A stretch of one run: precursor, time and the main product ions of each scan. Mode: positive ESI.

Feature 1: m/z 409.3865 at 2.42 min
93.0730|80
133.0522|92
174.0056|90
209.0889|100
241.1102|85
241.1411|78
279.1729|73
337.0419|100
339.1786|73
347.1700|73
350.8352|90
359.2522|73
363.2117|73
406.0833|75

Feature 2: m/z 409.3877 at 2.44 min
171.1015|70
181.0011|87
232.9159|81
237.1070|71
239.0443|71
264.3151|70
264.8070|73
268.0190|73
285.0411|66
313.1199|70
315.2361|73
326.1752|66
365.1023|64
379.9178|100

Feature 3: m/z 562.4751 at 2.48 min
164.0851|70
216.8823|70
237.0426|100
255.1217|78
259.1003|80
291.0352|67
323.1420|69
333.8926|63
354.0996|65
365.1250|65
385.1716|67
394.1386|78
403.1408|70
489.0742|74

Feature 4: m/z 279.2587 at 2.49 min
116.9863|68
117.9611|66
145.0989|68
151.1088|68
158.9970|81
182.7857|63
187.0908|75
193.0489|64
205.1912|68
220.9955|71
221.0487|100
224.0944|61
235.0618|91
277.0987|71

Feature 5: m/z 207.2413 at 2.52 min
79.9837|66
84.9632|28
128.9869|51
134.9571|65
141.0860|46
149.0977|59
150.1052|88
151.0770|76
153.1335|66
167.9978|47
186.0690|76
188.0202|87
188.1320|100
190.9976|76

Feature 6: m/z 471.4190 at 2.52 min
118.0649|44
203.0677|39
232.0697|38
243.0964|61
251.0923|53
281.1378|37
283.1517|38
284.1116|40
284.1485|37
379.0229|41
380.9584|43
385.1292|51
455.2513|54
469.1635|100

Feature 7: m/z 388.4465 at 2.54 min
113.0726|30
119.0854|25
149.1122|24
171.0809|24
177.1151|24
207.1382|60
215.9079|29
221.1317|25
225.1486|28
241.1195|29
250.0938|24
270.0363|26
371.2238|100
372.2259|25

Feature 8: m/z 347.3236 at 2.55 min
115.0510|52
137.0595|49
162.0652|46
175.0755|54
181.0873|100
189.0611|48
210.1201|44
211.0738|76
269.1139|82
275.1041|59
301.0991|73
309.3817|43
311.1213|60
329.1475|47

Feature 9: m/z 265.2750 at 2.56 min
97.0674|38
97.8866|38
112.0488|38
115.0510|53
119.0941|41
123.1186|41
131.0037|41
159.0498|43
193.0819|67
194.0872|38
201.1226|100
222.0855|38
224.0648|48
227.0771|47

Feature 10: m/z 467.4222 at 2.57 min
119.0637|96
209.0884|96
225.1084|79
233.1652|83
243.0855|100
265.0340|79
281.1445|94
332.6581|89
338.1826|81
347.0068|98
426.1042|92
447.4188|89
465.2218|79
465.7257|83

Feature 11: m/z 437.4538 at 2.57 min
165.0860|77
169.9299|84
190.9811|82
194.0594|79
229.0455|84
253.1143|77
264.1116|95
297.1263|91
305.0965|100
321.6562|73
322.0096|70
343.7010|77
352.1782|71
372.1588|70

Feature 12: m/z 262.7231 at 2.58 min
95.0490|37
105.0734|39
166.1358|46
175.0770|55
183.0280|40
185.0336|45
187.1073|58
190.0720|44
193.0820|36
227.0787|68
227.1161|38
241.0793|37
249.0282|41
251.0829|100

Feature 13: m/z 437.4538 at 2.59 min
127.1112|55
136.9056|60
216.1357|69
231.9815|96
234.0804|98
244.8380|51
253.0700|76
275.9305|82
315.0877|53
317.0970|67
321.0173|100
355.1564|67
421.1155|71
435.2667|55

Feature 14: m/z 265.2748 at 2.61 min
105.0670|37
131.9868|37
173.0119|55
187.1204|48
191.1072|100
203.0871|42
213.1213|43
217.1107|42
221.0306|42
228.2475|41
231.1123|38
235.1591|40
245.1175|40
247.1333|44

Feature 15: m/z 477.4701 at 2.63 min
107.0465|100
109.0277|46
149.0961|72
169.0498|48
173.0930|73
187.0551|55
191.1100|49
207.0984|52
233.1179|48
275.1245|66
297.0639|57
315.1151|51
327.1279|50
345.1811|49

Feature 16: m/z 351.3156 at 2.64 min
91.0510|68
118.0884|86
209.1057|67
209.9987|60
263.1032|95
267.1498|82
269.0264|61
290.1362|60
291.1538|63
296.0772|60
300.0277|61
334.1944|70
349.1656|100
349.1928|60

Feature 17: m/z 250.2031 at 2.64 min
144.9789|87
170.0152|68
177.0633|95
184.0602|80
191.1045|65
193.0625|77
196.9889|72
201.0027|63
206.9905|82
211.9872|78
217.1519|80
233.1952|77
234.9975|63
235.0859|100

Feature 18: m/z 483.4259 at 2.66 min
137.0608|100
194.0749|34
195.0415|20
222.0745|21
257.1150|23
281.0538|23
283.1576|27
299.8553|21
315.1237|33
317.1287|31
325.2018|21
326.7897|22
327.1423|23
463.1732|23

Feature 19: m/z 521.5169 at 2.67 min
151.0474|80
155.0474|82
165.0882|80
167.0652|96
207.0964|86
242.0778|73
251.0350|93
269.0753|82
275.1310|98
293.0991|75
306.0755|100
310.1339|75
330.8633|71
393.2224|89

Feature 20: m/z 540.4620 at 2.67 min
99.0434|89
137.0569|72
140.0430|80
155.0771|100
222.0643|79
251.1296|70
255.1152|79
256.0377|72
284.1490|98
326.1641|100
373.0945|75
385.0835|72
498.5051|75
499.1447|75

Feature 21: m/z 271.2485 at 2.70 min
101.0798|98
111.1491|77
188.2085|85
189.1214|75
189.9596|88
201.0934|100
209.0831|77
215.1310|78
217.1318|95
229.0906|83
247.1009|80
269.1183|94
269.1566|78
269.2032|77

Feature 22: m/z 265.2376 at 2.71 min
145.1062|59
164.0777|59
173.0620|72
175.0703|67
186.1070|63
187.0991|67
188.0911|76
193.1348|67
197.1177|72
214.1223|73
226.1097|62
231.1253|100
249.1539|63
263.1335|73

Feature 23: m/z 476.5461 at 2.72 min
121.0280|56
127.0710|58
133.0853|72
177.1182|50
181.0789|52
265.1410|71
377.1078|54
388.2007|51
398.1709|55
437.2206|52
441.2699|57
459.2806|100
459.3306|55
470.9837|61

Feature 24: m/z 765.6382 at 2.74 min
205.0886|64
234.0683|65
235.0313|55
249.1077|57
309.1575|67
423.1271|63
440.1542|60
459.1317|62
550.2146|60
603.2064|100
682.2439|63
696.1388|57
721.7752|70
748.9639|81

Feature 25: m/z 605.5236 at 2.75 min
167.0754|52
249.1060|52
250.1057|53
251.1105|53
267.1593|56
322.2408|49
332.8205|55
411.2227|51
478.1388|53
490.1391|53
560.7982|52
602.2148|76
603.2016|100
603.7151|49

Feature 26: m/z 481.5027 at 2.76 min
122.0366|49
142.9756|43
155.0894|43
194.0728|48
219.1089|43
251.1232|46
269.0980|43
271.1026|39
279.0680|40
285.1058|67
289.1335|40
315.1199|100
320.0990|47
415.1947|50

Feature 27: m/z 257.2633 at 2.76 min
103.0737|66
109.0984|76
133.0634|81
135.1163|79
191.1126|71
197.0748|73
209.1573|100
213.0603|87
221.1522|74
224.1386|65
225.0153|76
229.0327|98
239.1613|65
255.1193|90

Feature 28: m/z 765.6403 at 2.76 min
118.9722|85
173.0956|90
198.0597|100
291.1977|84
311.0455|80
335.1368|84
422.1690|74
464.1327|95
539.1774|77
590.1324|84
605.2148|92
668.6112|75
724.2455|92
761.6162|92

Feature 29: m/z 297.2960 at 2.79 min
115.0615|30
147.0128|29
182.0545|30
198.0506|30
202.1100|31
207.0663|44
211.0744|72
225.0864|43
241.0807|34
258.0744|47
267.0835|48
279.1366|100
295.1192|38
295.1569|45

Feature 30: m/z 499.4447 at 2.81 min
122.9992|60
151.0365|56
161.0533|63
169.0514|63
181.0491|69
185.0809|100
211.0582|72
217.0522|53
244.0197|57
293.1673|63
297.0610|88
311.1125|61
457.1975|63
497.2396|67

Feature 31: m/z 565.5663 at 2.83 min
181.0482|100
265.0658|44
265.8017|49
285.0744|44
295.1431|56
311.1404|45
323.1453|74
343.0919|50
364.1519|45
396.9916|46
447.1273|53
476.6781|46
557.2980|46
563.1342|98

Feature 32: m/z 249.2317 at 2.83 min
95.0837|49
123.0455|55
129.0715|93
142.0730|84
144.0650|49
157.0682|47
161.0507|62
173.0564|68
182.7935|53
185.1171|46
203.0700|100
209.0769|62
215.1388|48
229.1442|67

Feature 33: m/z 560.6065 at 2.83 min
140.0497|39
177.1056|30
277.1114|33
281.1639|33
287.0735|28
305.0945|28
354.1255|27
401.1494|27
403.2564|28
430.1132|33
432.4768|28
475.3280|27
503.2946|34
543.3029|100

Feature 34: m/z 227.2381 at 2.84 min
115.0550|72
115.0742|89
135.1210|80
139.1097|92
141.9607|74
151.1074|82
154.0332|100
166.0970|79
186.9551|97
191.1072|79
199.0018|95
208.1457|85
209.1506|92
225.1132|75

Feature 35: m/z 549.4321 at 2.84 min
131.0968|48
147.0393|49
181.0553|61
291.1266|78
307.1416|52
313.1653|48
324.0903|61
343.0992|52
349.0031|48
366.1329|47
369.2310|59
435.2289|50
517.8186|58
546.2098|100

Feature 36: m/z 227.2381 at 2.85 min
74.9045|70
111.0776|62
123.0796|92
127.0774|83
135.0794|79
142.1252|100
154.0901|62
155.1066|78
168.1497|60
183.9468|75
191.0688|62
191.1430|59
209.1560|67
211.1247|75

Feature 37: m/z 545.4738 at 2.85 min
177.0156|100
198.1243|82
215.9776|75
268.0742|72
319.1197|89
327.0128|77
378.1317|74
397.1305|72
419.1127|81
439.1357|82
493.2412|74
506.9371|72
542.2847|89
543.9355|68

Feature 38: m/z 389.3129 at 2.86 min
125.0556|95
177.0024|90
192.0354|97
209.0856|76
213.0285|100
227.1576|71
228.1333|69
235.1012|81
265.0270|85
275.1574|68
293.9957|81
311.0913|98
347.2694|83
353.6540|90

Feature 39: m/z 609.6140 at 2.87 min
199.0018|65
223.0764|65
251.0948|72
260.7200|77
277.0981|100
286.2783|74
289.1674|65
351.1101|83
368.0619|90
389.1332|71
417.1594|65
465.1535|67
552.9987|70
607.2302|96

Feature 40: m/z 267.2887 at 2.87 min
111.0796|51
116.0710|55
138.0603|73
144.0554|56
168.0361|74
173.0929|48
177.1241|70
211.1043|54
222.0790|70
242.7840|55
249.1061|100
250.1183|63
265.1411|98
265.2342|50

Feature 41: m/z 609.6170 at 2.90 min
167.0753|37
183.1109|29
233.0460|33
279.1221|29
305.1325|30
307.2285|39
325.2050|38
353.1828|40
385.1397|30
413.1334|30
539.9790|39
561.1655|31
606.2256|32
607.2257|100

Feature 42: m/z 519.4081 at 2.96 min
112.0866|80
140.0762|77
157.1010|79
185.0850|87
249.1066|77
261.1803|89
346.1844|77
357.1620|97
365.0821|100
380.0306|80
381.1952|84
401.1303|80
483.1829|80
517.1653|80

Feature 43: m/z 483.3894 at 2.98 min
103.1427|36
142.0235|31
151.0404|33
181.0472|100
199.0697|28
231.0631|33
232.0606|37
255.0618|29
343.0964|59
344.1018|53
363.0108|31
437.1415|30
481.2020|28
481.2364|32

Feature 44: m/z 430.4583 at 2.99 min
99.0455|40
99.0732|26
109.0279|25
115.0415|29
118.0734|25
121.1022|27
183.9307|29
193.0765|28
216.1230|100
219.1505|26
298.1284|26
377.2465|29
415.1913|27
423.6961|27

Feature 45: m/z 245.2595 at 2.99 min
107.0836|75
111.1007|65
125.0935|67
153.0324|90
155.1070|100
171.1001|95
172.1025|70
174.0317|84
183.1517|65
186.0498|86
193.1263|78
194.0565|79
225.1499|78
243.2931|76

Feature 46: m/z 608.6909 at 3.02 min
232.1268|49
245.0403|42
265.1437|46
267.1600|92
309.2131|38
363.1390|39
365.1866|44
367.1680|41
431.1374|45
437.0741|44
468.1628|43
547.3348|38
591.3599|100
593.4148|54

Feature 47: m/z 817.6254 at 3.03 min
134.0269|78
221.0810|68
233.0706|68
269.0819|65
285.0745|69
309.9063|68
366.9560|68
516.5157|68
535.1817|100
571.6793|85
577.2130|68
615.7978|65
667.1823|66
719.0506|86

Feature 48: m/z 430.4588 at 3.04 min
115.0369|41
123.0390|17
123.1149|28
152.1205|16
159.0631|61
213.1277|19
216.1222|100
217.1205|38
298.1989|25
304.8412|17
328.7425|17
330.0606|23
363.9018|17
384.1141|17

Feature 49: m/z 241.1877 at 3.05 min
99.0791|55
111.0043|55
126.0992|51
130.9876|49
134.9246|56
135.0795|52
171.1093|55
180.0787|69
181.0431|100
181.1242|46
183.1382|55
227.1278|56
239.0904|66
239.1181|90

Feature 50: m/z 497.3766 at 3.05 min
93.0268|19
108.0246|16
140.0502|16
153.0531|39
181.0482|100
199.0605|48
205.0628|16
268.0842|17
281.0975|16
294.7982|17
297.0883|16
326.0854|19
343.1004|53
429.2145|17

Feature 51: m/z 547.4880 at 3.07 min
129.1066|79
221.1196|64
261.0161|58
265.1374|64
268.1526|56
302.0925|68
307.1420|64
307.1699|58
329.1179|73
362.0784|58
368.9907|63
381.3853|100
488.2607|64
545.2083|68

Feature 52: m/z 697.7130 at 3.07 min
105.0671|100
267.1592|79
314.1877|77
325.2057|80
344.9782|80
347.0250|63
358.0798|66
385.0351|66
434.1943|89
453.1353|68
453.2920|75
611.5394|65
635.3892|75
685.3083|75

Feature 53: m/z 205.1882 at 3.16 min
102.0436|53
114.8881|48
115.0568|47
129.0313|48
130.0413|53
131.0439|59
145.0629|100
146.0655|46
147.0531|42
174.0649|47
175.0349|54
183.0645|59
188.0162|53
190.0605|58

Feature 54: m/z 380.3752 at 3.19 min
97.0273|21
100.0671|22
120.0808|24
152.9918|25
166.0932|43
188.1033|45
199.1240|20
248.1374|100
254.1386|22
260.0697|22
267.1177|30
310.7137|23
362.2263|35
373.2171|23

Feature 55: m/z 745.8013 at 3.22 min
105.0702|65
135.0251|69
136.1163|63
149.0281|89
328.2129|61
340.1249|65
378.2523|100
421.2341|77
433.1522|79
534.1832|68
612.2424|63
709.5518|87
713.4263|65
742.2518|63

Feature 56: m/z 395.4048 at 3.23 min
110.0951|90
151.0386|75
179.0848|61
181.0437|82
196.1277|73
205.0777|63
211.0930|86
232.1185|61
282.1430|68
299.1637|63
329.1721|62
362.2297|77
393.1239|62
393.2023|100

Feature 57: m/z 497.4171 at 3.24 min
107.0496|49
123.0421|45
133.0645|28
151.0416|27
168.0990|28
198.0682|27
211.0986|26
281.1533|48
299.0845|27
307.1512|100
358.1024|28
391.7443|31
490.2668|26
495.1837|28

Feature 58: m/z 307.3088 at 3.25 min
110.9653|34
141.0890|38
151.0727|46
169.1273|34
179.0634|32
182.9935|39
189.1190|37
229.1010|33
234.0686|49
245.1343|35
256.0096|37
259.0879|52
276.0596|35
305.1323|100

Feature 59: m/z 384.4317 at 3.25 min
109.0266|57
133.0870|100
153.0553|50
155.1028|77
165.0123|55
177.1111|86
221.1405|68
243.1538|59
269.1280|55
284.1651|55
344.0768|58
349.1966|50
351.1775|53
382.1895|80

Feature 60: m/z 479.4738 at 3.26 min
107.0468|72
137.0648|61
225.1116|51
241.1258|37
247.0415|46
281.1497|100
283.1547|45
285.1051|37
299.1618|94
343.1068|37
386.1638|57
456.0446|40
457.2054|39
461.5170|44

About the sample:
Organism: Homo sapiens
Mass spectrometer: maXis
Study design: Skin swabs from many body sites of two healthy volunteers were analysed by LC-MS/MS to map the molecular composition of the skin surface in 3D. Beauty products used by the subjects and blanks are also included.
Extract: ethanol-water (1:1)
Method: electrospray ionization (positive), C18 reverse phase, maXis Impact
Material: skin swab
Clinical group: healthy
Title: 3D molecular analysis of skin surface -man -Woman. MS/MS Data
